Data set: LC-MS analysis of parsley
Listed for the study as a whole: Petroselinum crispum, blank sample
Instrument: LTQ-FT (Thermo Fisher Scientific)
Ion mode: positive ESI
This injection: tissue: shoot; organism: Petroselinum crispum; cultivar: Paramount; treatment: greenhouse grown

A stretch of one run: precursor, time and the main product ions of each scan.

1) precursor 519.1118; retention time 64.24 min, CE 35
- Abundant, 33-100%: 271.0395
- Less abundant, 8-33%: 433.1196
- Low abundance, 0-8%: 475.0677	500.9566

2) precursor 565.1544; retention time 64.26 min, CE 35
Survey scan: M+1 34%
- Abundant, 33-100%: 271.0511	433.1573
- Low abundance, 0-8%: 547.2783

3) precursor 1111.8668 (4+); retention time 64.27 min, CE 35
- Abundant, 33-100%: 1518.6204
- Less abundant, 8-33%: 648.2345	704.8063	705.5681	821.6066	1012.8481	1363.6051	1364.4034	1519.4750
- Low abundance, 0-8%: 648.9153

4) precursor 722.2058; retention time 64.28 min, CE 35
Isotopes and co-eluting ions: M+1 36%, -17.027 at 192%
- Abundant, 33-100%: 317.2234	540.8759
- Less abundant, 8-33%: 316.3605	519.3283	549.7382	562.1511	647.4929	660.8393	703.7739	704.8113

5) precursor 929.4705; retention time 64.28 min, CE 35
- Abundant, 33-100%: 767.3718
- Less abundant, 8-33%: 678.5005	749.3524	765.3041	766.4304	893.4352
- Low abundance, 0-8%: 644.2895	646.3874	677.3947	875.4432

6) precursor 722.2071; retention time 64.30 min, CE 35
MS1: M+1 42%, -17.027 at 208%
- Abundant, 33-100%: 541.0697	677.3703	703.6588	704.6208
- Less abundant, 8-33%: 300.9512	330.3052	517.0978	531.4838	661.2834	694.0535

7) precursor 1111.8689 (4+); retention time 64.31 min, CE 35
- Abundant, 33-100%: 1518.7693
- Less abundant, 8-33%: 648.4418	704.9230	1012.7587	1363.8817	1408.7695
- Low abundance, 0-8%: 591.9340	821.4420	859.4821	1574.7880

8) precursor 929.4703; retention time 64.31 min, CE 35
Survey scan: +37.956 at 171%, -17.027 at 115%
- Abundant, 33-100%: 766.5704	767.3682
- Less abundant, 8-33%: 678.4534	765.3078
- Low abundance, 0-8%: 677.5522	748.4661	749.4504	791.3390	875.4124	893.5437

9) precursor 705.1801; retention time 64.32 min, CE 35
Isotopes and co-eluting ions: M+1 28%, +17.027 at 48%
- Abundant, 33-100%: 316.2697	429.3508	529.2552	632.5771	640.9242	659.5855	661.4202	687.4609	688.3748	697.4126

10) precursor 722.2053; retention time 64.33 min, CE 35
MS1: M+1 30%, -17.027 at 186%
- Abundant, 33-100%: 541.1385	649.4382	703.1574	704.3898
- Less abundant, 8-33%: 271.2304	349.3672	437.4023	562.3698	593.4603	633.7546

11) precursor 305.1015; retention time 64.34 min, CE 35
- Abundant, 33-100%: 202.9943

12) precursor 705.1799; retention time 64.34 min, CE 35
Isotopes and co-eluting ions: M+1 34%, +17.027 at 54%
- Abundant, 33-100%: 213.9051	271.2337	485.3732	552.3857	624.5034	661.7677	671.3738	687.5027	688.2549
- Less abundant, 8-33%: 317.1692
